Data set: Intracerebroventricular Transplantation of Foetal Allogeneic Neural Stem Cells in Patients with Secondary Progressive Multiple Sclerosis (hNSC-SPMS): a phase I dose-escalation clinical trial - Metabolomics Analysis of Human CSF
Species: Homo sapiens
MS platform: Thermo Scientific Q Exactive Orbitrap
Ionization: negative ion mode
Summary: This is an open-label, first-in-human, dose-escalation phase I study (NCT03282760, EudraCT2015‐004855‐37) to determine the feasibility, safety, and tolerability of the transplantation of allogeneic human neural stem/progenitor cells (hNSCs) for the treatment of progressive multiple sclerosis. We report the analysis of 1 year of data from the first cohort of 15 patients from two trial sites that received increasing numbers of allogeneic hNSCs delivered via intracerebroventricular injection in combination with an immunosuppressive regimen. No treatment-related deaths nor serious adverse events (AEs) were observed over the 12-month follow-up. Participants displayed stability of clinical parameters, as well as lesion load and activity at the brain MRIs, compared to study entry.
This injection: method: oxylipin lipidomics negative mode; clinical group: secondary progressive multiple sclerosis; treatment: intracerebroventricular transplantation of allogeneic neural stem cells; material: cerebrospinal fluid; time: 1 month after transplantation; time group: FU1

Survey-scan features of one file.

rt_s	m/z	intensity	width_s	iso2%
3	178.9484	2.1e4	5	-
4	331.9327	1.9e4	5	-
5	110.0599	2.4e4	11	-
5	232.9756	1.9e4	4	-
5	131.0352	7.1e4	4	-
5	215.1286	2.3e4	20	-
5	493.0698	2.1e4	2	-
5	285.9426	1.9e4	4	-
6	172.0618	1.9e4	11	-
7	125.8991	2.2e4	4	-
7	522.0839	2.1e4	5	-
7	372.0660	1.9e4	2	-
8	129.0295	2.0e4	7	-
9	256.1304	2.2e4	19	-
10	231.0885	2.0e4	4	-
11	199.1083	2.2e4	19	-
11	243.1250	2.0e4	13	-
12	228.9601	2.2e4	6	-
12	135.0666	1.9e4	4	-
12	131.0355	8.0e4	7	-
12	195.0883	2.0e4	3	-
13	146.9224	1.1e5	3	-
13	172.0972	2.1e4	9	-
13	108.0554	1.9e4	3	-
13	732.1781	2.1e4	4	-
14	223.1198	2.3e4	19	-
14	156.0769	2.1e4	8	-
14	155.0705	2.0e4	7	-
15	252.1355	2.6e4	9	-
16	352.8721	2.6e4	8	-
16	238.1197	2.5e4	16	-
16	135.0665	2.1e4	4	-
16	171.9331	1.9e4	3	-
16	333.9635	2.2e4	6	-
17	145.0610	2.0e4	3	-
17	205.0979	2.2e4	17	-
17	232.1202	2.1e4	6	-
17	169.0863	2.1e4	8	-
18	205.9624	2.3e4	8	-
18	135.9454	2.2e4	11	-
18	237.9241	2.0e4	5	-
18	225.0014	2.3e4	15	-
19	208.9530	2.2e4	5	-
19	118.0579	1.9e4	4	-
20	145.9662	2.1e4	7	-
20	146.9224	1.0e5	4	-
20	256.1207	1.9e4	7	-
21	243.1250	2.1e4	2	-
21	111.0075	2.0e4	7	-
21	283.9298	1.9e4	3	-
22	112.0504	2.4e4	31	-
22	122.0712	2.1e4	25	-
22	167.0455	3.2e4	11	-
22	259.1202	2.6e4	26	-
22	200.0935	2.4e4	15	-
22	263.1152	2.2e4	2	-
22	274.1315	2.0e4	9	-
22	146.9224	1.1e5	12	-
22	138.0298	6.0e4	16	-
22	174.0773	2.4e4	15	-
23	190.0617	4.4e4	14	-
23	172.0509	3.8e4	12	-
23	158.0351	3.6e4	17	-
23	231.0885	3.4e4	18	-
23	246.0998	2.6e4	10	-
23	169.0509	2.5e4	13	-
23	210.0781	2.5e4	10	-
23	186.0667	2.4e4	11	-
23	258.0999	2.0e4	9	-
23	111.0187	9.2e4	18	-
23	172.0621	4.6e4	17	-
23	209.0676	2.6e4	9	-
23	226.0732	2.1e4	5	-
23	137.0457	4.1e4	15	-
23	194.9049	2.1e4	4	-
23	216.9671	2.0e4	2	-
24	203.0570	4.0e4	10	-
24	199.0621	3.2e4	12	-
24	163.0505	3.9e4	13	-
24	190.0729	3.6e4	15	-
24	181.0612	2.7e4	25	-
24	143.0352	2.1e4	7	-
24	223.0835	2.0e4	6	-
25	150.0299	7.4e4	12	-
25	142.0400	4.5e4	17	-
25	153.0297	3.1e4	11	-
25	208.0725	2.9e4	12	-
25	181.0724	2.8e4	11	-
25	186.9289	2.4e4	4	-
25	235.0835	1.9e4	4	-
25	183.8859	1.9e4	4	-
25	240.0891	1.9e4	9	-
25	122.0348	2.8e5	17	-
25	131.0353	1.4e5	22	-
25	119.0239	1.1e5	16	-
25	189.0776	1.1e5	18	-
25	171.0669	1.1e5	20	-
25	178.0615	8.1e4	17	-
25	201.0776	6.7e4	17	-
25	205.0727	6.2e4	14	-
